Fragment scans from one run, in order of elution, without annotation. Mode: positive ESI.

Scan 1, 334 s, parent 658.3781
mass: [245.1132,583.3247,342.1815,455.2648,229.1538,344.1833,217.1324,120.0790,211.1460,169.1313,486.2686,358.2102,296.1968,427.2689,246.1200,197.1241,472.2852,314.1889,584.3235,199.1082,183.1486,195.1132,209.0956,227.0979,638.3453,456.2655,167.1142,555.3355,537.3005,230.1142,395.2664,409.2371,148.0561,415.7442,367.2133,155.0776]
relInt: [100,32,26,20,14,13,13,12,11,11,10,10,10,10,9,9,9,9,9,8,8,8,8,8,8,7,7,7,6,6,6,6,5,5,5,5]

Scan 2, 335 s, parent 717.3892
mass: [245.1114,229.1530,409.2073,508.2714,455.2650,583.3212,310.1364,381.2115,217.1311,584.3302,326.2060,342.1771,200.1386,480.2806,509.2826,472.2914,244.1254,246.1119,183.1465,607.3350,197.1281,344.1891,169.1297,486.2641,181.0961,230.1209,227.1007,343.1822,263.1366,120.0777,252.1296,213.1152,215.1410,360.1960,456.2596,212.0981]
relInt: [100,60,38,36,35,34,24,22,21,21,19,17,16,14,14,14,14,14,13,12,12,12,11,11,10,10,10,10,9,9,9,9,8,8,8,8]

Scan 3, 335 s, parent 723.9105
mass: [235.1438,229.1532,217.1300,245.1169,136.0726,615.3622,263.1376,183.1475,592.8415,211.1408,593.3454,337.2214,360.1907,218.1340,584.3309,470.7838,365.2172,120.0792,583.3209,200.1389,340.1619,246.1175,472.2877,244.1275,230.1125,215.1367,116.0651,231.1182,535.3173,197.1244,86.0946,439.2855,342.1831,609.3318,555.3219,326.1584]
relInt: [100,98,95,79,65,53,52,50,46,39,37,33,32,31,30,29,28,27,25,24,22,21,21,21,20,20,18,16,16,15,15,15,14,14,14,14]

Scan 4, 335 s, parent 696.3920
mass: [245.1124,200.1378,583.3223,342.1805,455.2638,638.3503,584.3264,246.1158,228.1335,472.2913,427.2691,195.1110,308.1966,217.1324,197.1280,120.0786,183.1115,620.3407,155.1165,555.3274,537.3006,486.2686,409.2433,355.1591,358.2128,639.3512,456.2682,201.1425,209.0901,296.1948,314.1851,169.1317,343.1861,325.1862,183.1471,167.1146]
relInt: [100,43,30,23,18,15,11,11,11,9,9,8,8,8,7,7,7,7,7,6,6,5,5,5,5,5,5,5,5,5,5,4,4,4,4,3]

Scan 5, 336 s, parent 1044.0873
mass: [245.1118,827.4316,583.3224,828.4327,584.3261,246.1149,455.2642,1032.6118,355.1592,342.1798,373.1709,865.4771,638.3514,472.2910,829.4379,1033.6188,356.1445,926.5003,764.4293,555.3292,486.2680,933.5433,200.1390,308.1953,682.3915,228.1333,866.4781,927.5034,148.0599,456.2654,585.3301,409.2423]
relInt: [100,38,31,19,13,13,8,8,7,6,6,5,5,5,4,4,4,3,3,3,3,3,3,3,3,2,2,2,2,2,2,2]

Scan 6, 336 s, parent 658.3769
mass: [245.1124,342.1791,583.3250,455.2648,211.1436,217.1324,183.1478,427.2719,472.2897,246.1139,638.3492,584.3267,195.1118,197.1267,120.0788,409.2456,486.2664,555.3267,169.1313,229.1559,227.1003,456.2690,620.3494,167.1172,230.1109,343.1780,527.2787,337.2242,308.1956,344.1792,358.2083,184.1536,421.2757,310.6709,218.1351,473.2946]
relInt: [100,32,29,19,16,14,14,14,13,13,12,10,10,9,8,8,7,7,7,7,6,5,5,5,5,5,5,5,5,5,5,5,5,5,5,4]

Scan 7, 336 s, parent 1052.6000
mass: [245.1119,827.4313,583.3237,828.4333,941.0135,246.1136,584.3240,941.5150,200.1387,455.2637,942.0107,373.1689,355.1589,342.1805,1032.6034,865.4776,308.1953,228.1308,829.4346,638.3545,472.2893,849.4149,1033.6179,926.4914,356.1528,819.4610,682.3972,866.4741,818.9583,486.2621,639.3529,427.2692,456.2683,942.5089,764.4394,555.3284]
relInt: [100,40,32,21,14,14,13,11,9,9,7,7,7,7,7,6,6,6,6,5,5,4,4,3,3,3,3,3,3,3,3,3,3,3,2,2]

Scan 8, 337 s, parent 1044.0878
mass: [245.1119,827.4320,583.3242,828.4343,246.1149,584.3274,355.1595,455.2641,342.1813,1032.6090,373.1708,638.3502,829.4340,865.4764,472.2912,926.5028,682.3896,356.1452,228.1329,555.3280,486.2688,1033.6135,308.1968,866.4856,409.2428,148.0591,456.2691,933.5479,585.3288,764.4274,473.2949]
relInt: [100,34,30,17,11,9,9,8,7,6,6,5,4,4,4,3,3,3,3,3,3,3,3,3,3,2,2,2,2,2,2]

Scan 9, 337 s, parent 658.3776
mass: [245.1131,583.3268,342.1808,217.1304,455.2662,246.1180,188.0673,211.1443,183.1491,472.2884,308.1960,427.2719,638.3471,197.1274,195.1125,120.0768,456.2725,584.3254,227.1003,555.3264,358.2109,537.3055,167.1142,639.3441,314.1849,556.3337,428.2730,306.1432,229.1550,169.1285,650.3826,620.3405,126.0521,296.1922,209.0937,343.1865]
relInt: [100,37,22,16,16,16,14,13,13,12,11,11,11,10,9,9,9,8,8,7,7,7,7,6,6,6,6,6,6,6,5,5,5,5,5,5]

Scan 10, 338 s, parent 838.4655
mass: [245.1115,583.3229,821.4214,653.3591,340.1600,822.4247,455.2657,453.2444,827.4289,584.3242,638.3512,342.1799,226.1170,246.1135,828.4324,793.4187,197.1264,635.3533,654.3679,472.2901,425.2540,555.3292,337.2215,823.4288,296.1943,456.2693,537.3056,454.2466,682.3975,639.3580,636.3395,457.2067,427.2686,355.1595,173.1273,343.1816]
relInt: [100,29,28,16,15,15,14,14,12,12,11,11,10,9,8,8,8,7,7,6,6,5,5,5,5,4,4,4,4,4,4,4,4,4,4,4]

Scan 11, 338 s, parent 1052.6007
mass: [245.1119,827.4308,583.3231,828.4318,941.0123,941.5140,246.1152,584.3229,355.1627,373.1733,342.1788,942.0166,200.1382,308.1990,829.4369,1032.6127,228.1310,682.3904,926.5002,638.3508,865.4816,455.2666,472.2968,456.2689,1033.6228,537.3051,818.9612,409.2428,933.5599,325.1816,849.4165,555.3358,356.1448,866.4779,242.1519,195.1094]
relInt: [100,38,26,20,18,15,14,9,8,8,7,7,6,6,6,6,5,5,5,5,5,5,5,4,3,3,3,3,3,3,3,3,3,2,2,2]

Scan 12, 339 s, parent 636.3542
mass: [344.1794,219.1474,247.1413,227.1014,155.0793,199.1100,120.0778,245.1181,583.3351,229.1131,217.1303,342.1779,183.1443,229.1528,310.2140,345.1814,211.1434,200.1081,337.2176,183.1152,455.2678,584.3162,173.1260,453.2459,171.1473,381.2480,340.1641,228.0974,399.2004,195.1138,343.1917,302.1474,218.1371,226.1170,127.0831,472.2928]
relInt: [100,81,60,56,52,50,47,38,36,35,32,24,20,20,20,19,18,18,17,17,17,17,17,16,16,15,15,14,14,14,13,13,13,12,11,11]

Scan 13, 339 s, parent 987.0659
mass: [245.1114,583.3217,827.4277,584.3261,246.1148,828.4380,455.2639,751.4358,355.1636,342.1781,472.2924,229.1525,373.1715,343.1869,356.1445,829.4373,638.3466,555.3204,456.2696,621.8781,752.4418,650.3860,926.4908,427.2694,537.3002,209.0912,585.3252,344.1805,800.9697,486.2626,230.1130,296.1956,682.3937,573.3572,933.5405,242.1467]
relInt: [100,37,32,16,12,11,10,9,7,7,6,5,5,4,4,4,4,4,3,3,3,3,3,3,3,3,3,3,3,3,3,3,3,2,2,2]

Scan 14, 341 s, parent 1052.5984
mass: [245.1116,827.4294,583.3249,828.4333,941.0154,941.5137,246.1141,455.2665,584.3221,373.1674,942.0150,200.1384,1032.6055,355.1596,228.1344,342.1773,638.3525,829.4385,1033.6273,472.2897,486.2674,344.1753,818.9604,427.2713,148.0592,866.4730,865.4735,865.5007,849.4067,926.4924,934.5320,456.2638,942.4984,356.1436,819.4564,849.4475]
relInt: [100,44,34,21,17,15,13,11,11,10,9,8,8,7,6,6,6,6,6,5,5,4,4,4,4,4,4,4,4,4,4,3,3,3,3,3]

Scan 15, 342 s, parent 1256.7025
mass: [827.4312,245.1115,583.3232,828.4343,653.3615,584.3251,654.3651,373.1716,455.2650,1032.6068,829.4315,340.1625,635.3478,355.1581,453.2464,926.4958,246.1147,636.3345,638.3491,1033.6177,342.1773,486.2696,682.3936,472.2883,960.5515,226.1176,540.2787,356.1493,148.0574,927.5018,655.3588,456.2650,555.3228,585.3297,625.3689,425.2392]
relInt: [100,84,56,48,45,19,17,15,14,13,13,11,11,11,11,10,9,8,8,8,7,7,6,6,5,5,5,5,5,5,5,5,4,4,4,4]

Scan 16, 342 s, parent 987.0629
mass: [245.1114,583.3211,827.4264,828.4371,246.1156,584.3289,984.4771,373.1697,342.1826,472.2899,355.1606,314.1839,985.4868,230.1133,455.2642,638.3450,344.1792,829.4395,456.2641,486.2603,751.4481,343.1835,226.1166,356.1479,639.3516,682.3914,217.1365,555.3377,810.4171,609.3417,440.2505,427.2656,209.0906,227.1030,242.1509,473.2952]
relInt: [100,36,25,14,12,12,10,10,10,9,9,7,7,6,6,5,5,5,5,4,4,4,3,3,3,3,3,3,3,3,3,3,3,3,3,2]

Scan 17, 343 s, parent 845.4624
mass: [843.4015,245.1122,583.3229,653.3640,340.1592,342.1806,246.1151,455.2658,827.4355,453.2460,584.3311,638.3442,229.1547,226.1170,635.3474,454.2503,537.2925,183.1465,472.2889,230.1109,296.1917,355.1592,654.3600,622.3425,197.1275,395.2662,749.9298,427.2734,486.2662,425.2530,173.1236,209.0847,409.2415,198.1219,247.1160,308.1991]
relInt: [100,90,24,17,15,13,12,12,11,10,9,9,8,7,7,6,6,6,6,6,6,5,5,5,5,5,4,4,4,4,4,4,4,4,4,4]

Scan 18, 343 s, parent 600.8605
mass: [229.1541,155.0800,127.0848,251.1457,461.2836,223.1567,392.2286,302.1451,110.0671,230.1145,211.1428,230.1585,370.2111,399.2028,183.1496,349.2055,120.0833,348.2030,217.1341,245.1296,284.1333,115.0877,228.1719,215.1395,512.2754,279.1445,342.1790,197.1304,369.1904,476.2459,397.2064,564.3276,438.2896,365.2201,495.2875,247.1469]
relInt: [100,36,30,20,18,18,14,14,12,9,9,8,8,8,7,7,7,6,6,6,5,5,5,5,5,5,5,5,4,4,4,4,4,4,4,4]

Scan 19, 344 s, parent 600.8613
mass: [229.1525,155.0807,183.1466,230.1551,217.1346,348.2026,461.2910,251.1503,120.0793,127.0828,110.0684,399.2083,223.1512,392.2308,397.2104,116.0658,365.2226,472.7822,279.1433,484.3001,337.2243,512.2830,86.0910,114.0914,195.0772,124.1097,206.1251,439.2856,407.1912,455.2841,518.3069,233.1258,370.2124,231.1591,527.2794,310.2124]
relInt: [100,21,20,15,13,13,12,12,11,11,11,10,6,6,6,6,6,6,6,6,6,6,5,5,5,5,5,5,5,5,5,5,4,4,4,4]

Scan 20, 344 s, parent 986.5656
mass: [245.1117,827.4319,583.3229,246.1152,342.1825,984.4850,828.4332,455.2623,584.3289,355.1592,751.4275,638.3550,215.1365,360.1935,242.1459,409.2363,472.2961,373.1713,682.3874,209.0912,456.2633,473.2924,486.2656,227.1049,344.1788,984.5532,356.1443,427.2608,229.1546,829.4266,314.1828,585.3284,337.2169,926.4946,956.4830,622.3651]
relInt: [100,33,31,14,13,12,12,10,9,7,6,5,5,5,5,4,4,4,4,4,4,4,4,3,3,3,3,3,3,3,3,3,3,2,2,2]

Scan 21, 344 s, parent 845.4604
mass: [245.1116,843.4035,583.3213,653.3596,229.1524,296.1961,455.2612,246.1143,344.1778,340.1633,169.1336,230.1115,217.1326,584.3228,226.1154,749.4273,472.3002,211.1419,456.2662,638.3520,355.1593,555.3209,827.4251,453.2371,197.1288,244.1274,618.3243,635.3410,342.1837,101.0671,227.0998,173.1265,843.4871,749.9267,314.1823,86.0938]
relInt: [100,93,33,22,21,17,17,16,15,15,14,13,13,12,11,11,11,10,10,10,10,10,9,9,9,7,7,7,7,7,7,7,7,6,6,6]

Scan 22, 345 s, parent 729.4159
mass: [344.1795,200.1376,583.3221,227.1010,199.1050,342.1806,455.2630,584.3248,228.1319,638.3519,229.1180,245.1254,345.1819,472.2927,183.1111,217.1322,427.2675,120.0781,197.1280,620.3408,358.2110,195.1116,201.1411,486.2697,155.1161,537.3027,456.2682,308.1958,555.3286,409.2437,247.1253,169.1312,326.1670,359.1996,639.3556,391.2317]
relInt: [100,95,78,51,40,39,36,30,26,26,23,22,19,18,17,16,14,13,13,12,12,11,11,11,11,11,11,10,10,9,9,9,8,8,8,7]

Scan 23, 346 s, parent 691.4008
mass: [344.1807,583.3223,199.1064,227.1005,211.1415,183.1464,229.1518,584.3273,455.2609,342.1783,486.2706,245.1242,555.3289,229.1162,456.2705,472.2926,217.1290,638.3525,308.1928,537.3149,650.3925,195.1106,169.1305,689.3497,415.7361,230.1118,367.2212,326.1684,427.2711,345.1870,409.2513,228.1034,428.2752,358.2052,197.1235,126.0542]
relInt: [100,85,44,39,35,35,35,32,31,30,26,23,21,20,19,19,18,18,17,16,15,15,14,14,14,13,13,13,13,13,13,13,12,12,11,10]

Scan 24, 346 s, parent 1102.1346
mass: [344.1795,926.4987,583.3251,927.5019,345.1832,227.1005,991.0452,990.5506,472.2388,928.5045,584.3278,991.5530,455.2632,1032.6104,865.4741,200.1383,228.1310,638.3518,199.1058,308.1969,229.1157,245.1136,454.2300,247.1265,1025.5697,866.4802,585.3289,342.1785,948.4840,1033.6190,537.3022,472.2923,326.1733,473.2438,818.9573,325.1874]
relInt: [100,42,24,23,20,18,18,15,9,9,8,7,7,6,6,6,6,5,5,5,4,4,4,4,4,4,4,4,4,3,3,3,3,3,3,3]

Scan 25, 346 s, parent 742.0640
mass: [200.1375,666.3513,666.0173,183.1115,666.6890,344.1794,228.1328,211.1398,667.0179,201.1410,183.1453,155.1147,227.1013,583.3234,474.7381,342.1849,195.1114,184.1136,308.1951,633.6660,229.1181,325.1837,638.3484,230.1111,634.0037,199.1087,667.6878,296.1995,584.3222,245.1093,667.3563,229.1529,345.1858,668.0264,475.2399,409.2414]
relInt: [100,47,36,25,24,24,19,16,15,13,13,12,11,11,10,9,9,7,7,6,6,6,6,6,6,6,6,5,5,5,5,5,5,4,4,4]

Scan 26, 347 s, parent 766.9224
mass: [409.2068,344.1798,508.2756,583.3234,381.2112,169.1318,227.1009,310.1379,584.3263,410.2094,455.2617,509.2788,480.2798,199.1063,342.1806,607.3447,345.1840,197.1275,229.1165,245.1269,472.2935,296.1956,292.1277,555.3281,682.3928,382.2165,427.2683,217.1320,608.3466,247.1279,456.2679,343.1834,268.2014,486.2695,481.2842,454.2275]
relInt: [100,88,77,75,51,35,35,31,28,26,25,25,24,21,20,19,17,14,13,12,12,11,11,10,10,10,8,8,8,8,7,7,7,7,6,6]

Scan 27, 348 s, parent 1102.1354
mass: [344.1801,926.4981,927.5000,583.3218,345.1837,227.1015,990.5434,991.0472,472.2386,584.3264,991.5463,928.5011,199.1050,200.1383,865.4787,455.2625,638.3504,1032.6129,454.2248,228.1318,229.1175,1025.5668,1033.6058,245.1131,342.1793,308.1966,247.1271,346.1839,472.2848,866.4861,409.2449,948.4727,585.3258,326.1697,325.1838,537.3066]
relInt: [100,39,23,19,18,16,14,13,9,8,7,7,6,6,6,5,5,5,5,5,4,4,4,4,4,4,4,3,3,3,3,3,3,3,3,3]

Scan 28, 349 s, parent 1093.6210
mass: [344.1797,926.4979,583.3243,927.5013,227.1011,345.1833,584.3253,472.2405,1032.6188,199.1060,928.5059,865.4741,229.1172,638.3528,455.2651,342.1795,247.1270,1033.6116,454.2268,472.2906,1025.5646,308.1960,555.3284,326.1703,585.3279,933.5399,228.1049,866.4745,1026.5778,200.1372,682.3965,409.2426,473.2434,455.2240,486.2680,537.2986]
relInt: [100,43,26,24,22,15,8,8,8,7,7,7,6,6,6,5,5,4,4,4,4,4,3,3,3,3,3,2,2,2,2,2,2,2,2,2]

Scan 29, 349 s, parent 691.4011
mass: [583.3226,344.1806,227.1017,199.1054,342.1797,455.2655,245.1239,472.2897,211.1448,584.3254,183.1485,217.1319,427.2681,229.1153,229.1550,555.3322,638.3472,120.0786,197.1281,209.0891,358.2166,486.2732,424.7452,195.1099,537.3015,409.2449,456.2617,639.3554,415.7364,308.1961,650.3818,523.8175,554.3400,682.3901,620.3354,247.1293]
relInt: [100,96,70,57,54,54,45,42,35,30,28,26,26,24,21,21,19,17,17,17,15,15,15,14,14,14,13,13,13,13,12,12,12,12,12,11]

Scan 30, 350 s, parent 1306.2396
mass: [344.1802,926.4984,927.5012,653.3607,583.3233,227.1017,345.1831,584.3273,654.3618,928.5052,453.2449,1032.6077,472.2391,1025.5676,635.3503,455.2641,454.2346,638.3533,340.1588,1033.6207,636.3375,229.1176,585.3293,342.1810,1026.5760,199.1055,960.5497,455.2238,247.1264,540.2765,555.3312,929.5049,655.3607,456.2674,473.2407,226.1187]
relInt: [100,95,48,41,40,19,18,15,14,14,11,11,11,10,9,9,8,7,6,6,6,6,5,5,5,5,4,4,4,4,4,4,4,4,4,3]

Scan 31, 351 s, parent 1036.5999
mass: [344.1802,926.4991,583.3234,227.1010,345.1826,927.5020,584.3252,455.2627,199.1057,751.4355,342.1806,472.2385,928.5007,454.2287,247.1294,229.1168,346.1867,555.3303,486.2729,638.3509,455.2178,326.1690,228.1065,682.3867,1032.6080,1025.5704,585.3239,472.3002,209.0910,314.1902,427.2720]
relInt: [100,27,23,20,18,18,10,8,8,6,6,6,6,5,5,5,4,4,3,3,3,3,3,3,3,3,3,3,2,2,2]

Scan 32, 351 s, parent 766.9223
mass: [409.2076,344.1793,583.3246,508.2764,227.1010,381.2106,169.1329,455.2614,584.3222,310.1379,607.3458,509.2786,245.1252,199.1086,229.1155,480.2813,229.1526,197.1257,410.2092,342.1771,292.1281,217.1301,472.2846,382.2142,555.3289,682.3983,263.1366,345.1748,427.2693,296.1995,556.3337,183.1125,683.3832,244.1266,608.3444,228.1012]
relInt: [100,81,64,51,44,42,32,27,25,24,23,22,22,21,20,19,19,17,16,15,13,13,11,10,10,9,9,9,9,9,8,7,7,7,7,7]

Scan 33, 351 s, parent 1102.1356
mass: [344.1800,926.5002,583.3237,927.5013,227.1014,345.1839,990.5478,991.0511,584.3268,472.2396,1083.5532,1032.6084,245.1115,928.5101,199.1050,342.1770,455.2663,638.3503,308.1943,247.1275,454.2285,991.5475,229.1147,1033.6108,200.1368,1084.5544,472.2872,865.4792,230.1153,409.2445,1025.5636,455.2221,866.4719,682.3952,585.3204,326.1670]
relInt: [100,42,24,19,17,17,17,12,9,8,8,8,8,8,7,6,6,6,5,5,5,5,5,5,4,4,4,4,4,4,3,3,3,3,3,3]

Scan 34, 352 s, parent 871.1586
mass: [344.1802,583.3227,227.1013,653.3593,453.2444,340.1612,584.3272,455.2665,199.1064,345.1838,638.3488,342.1796,226.1174,472.2908,229.1153,635.3474,654.3615,296.1952,454.2321,245.1234,537.3019,636.3400,247.1281,425.2482,456.2666,197.1279,427.2663,522.2651,169.1322,555.3267,326.1685,230.1134,486.2672,120.0788,625.3685,217.1322]
relInt: [100,56,43,32,25,22,20,19,18,18,16,13,13,13,11,11,11,10,10,9,8,8,8,7,7,7,7,7,7,6,6,6,6,6,6,6]

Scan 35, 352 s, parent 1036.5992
mass: [344.1796,926.4998,583.3254,227.1013,345.1837,927.5026,342.1805,199.1062,584.3281,455.2620,229.1160,472.2361,751.4297,326.1699,247.1284,472.2878,454.2300,638.3557,928.5026,245.1136,752.4313,486.2715,456.2659,242.1473,427.2701,1026.5778,682.3906,933.5529,230.1124,228.1056,1032.6088,229.1528,473.2439,1025.5743,585.3206]
relInt: [100,31,30,24,19,16,9,9,9,8,7,7,6,5,5,4,4,4,4,3,3,3,3,3,3,3,3,3,2,2,2,2,2,2,2]

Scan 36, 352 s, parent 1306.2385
mass: [344.1803,926.4995,927.5072,583.3235,653.3616,227.1025,928.5025,345.1819,654.3555,472.2410,455.2643,584.3203,1032.6091,199.1077,454.2274,1025.5599,472.2917,636.3381,638.3514,453.2438,247.1263,342.1783,226.1176,635.3583,1290.7067,229.1179,682.4033,585.3268,555.3259,245.1186,637.3577,486.2679,1033.6208,909.4659,340.1611,1034.6112]
relInt: [100,91,52,32,28,23,19,17,17,15,15,13,13,11,11,10,10,9,8,8,8,8,7,7,6,6,6,6,5,5,5,5,5,5,5,5]

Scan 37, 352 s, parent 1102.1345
mass: [1083.5557,344.1799,1084.5571,926.4972,583.3245,1085.5609,345.1838,594.3215,227.1018,927.5029,337.2235,365.2161,245.1110,990.5500,584.3208,455.2627,1032.6160,1086.5658,472.2359,366.2220,609.3406,991.5396,928.5081,454.2302,199.1058,991.0367,342.1828,358.1963,610.3538,308.1989,229.1178,230.1111,229.1542,247.1254,595.3362,719.3401]
relInt: [100,80,53,34,26,26,20,17,15,13,11,10,10,10,8,8,8,7,7,6,6,6,6,6,6,5,5,5,5,5,4,4,4,4,4,4]

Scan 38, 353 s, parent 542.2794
mass: [213.0861,136.0725,183.1475,217.1328,312.1531,337.2213,155.0791,475.2181,284.1580,447.2243,229.1526,245.1246,252.1313,261.1270,120.0784,187.1057,116.0682,233.1380,167.0792,365.2134,466.2213,266.1484,127.0832,120.0525,476.2209,269.1641,367.1563,364.1746,218.1363,358.1864,215.1048,505.2483,400.2105,168.0827,245.1014,211.1400]
relInt: [100,91,81,58,57,54,46,46,44,43,40,37,35,34,33,27,27,22,22,21,20,20,19,17,15,15,15,13,13,12,12,12,12,11,11,11]

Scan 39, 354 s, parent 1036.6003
mass: [344.1797,583.3232,926.4990,227.1006,927.4999,584.3252,345.1852,229.1536,199.1051,245.1126,472.2372,455.2648,342.1779,229.1169,928.5061,585.3260,638.3615,639.3474,486.2747,751.4342,1032.5950,682.3920,244.1250,454.2324,247.1358,326.1714,472.2891,1033.6088,752.4496,1025.5747,228.1075,427.2755,346.1927,828.4388,555.3269,215.1370]
relInt: [100,31,24,22,14,12,12,12,11,11,9,9,7,5,5,5,4,4,4,4,4,4,4,4,3,3,3,3,3,3,3,3,3,3,3,3]

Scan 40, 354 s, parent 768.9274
mass: [245.1114,583.3237,227.1028,344.1830,455.2632,584.3322,229.1552,342.1747,200.1382,197.1269,228.1318,169.1320,211.1434,199.1081,229.1193,246.1145,183.1492,427.2701,472.2891,710.4305,244.1290,217.1369,195.1095,611.3545,638.3508,247.1263,381.2136,310.2086,358.2090,355.1617,409.2042,409.2530,341.2175,410.2111,555.3231,314.1796]
relInt: [100,59,43,40,30,27,27,22,22,20,20,19,18,17,17,16,14,14,13,13,12,11,11,9,9,9,9,8,8,8,8,8,8,8,8,7]

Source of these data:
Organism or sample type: Staphylococcus aureus
Mass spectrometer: impact
Sample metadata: medium: CA-MHB; method: positive polarity, MS2; time: 3.0 h; strain: LAC
Title: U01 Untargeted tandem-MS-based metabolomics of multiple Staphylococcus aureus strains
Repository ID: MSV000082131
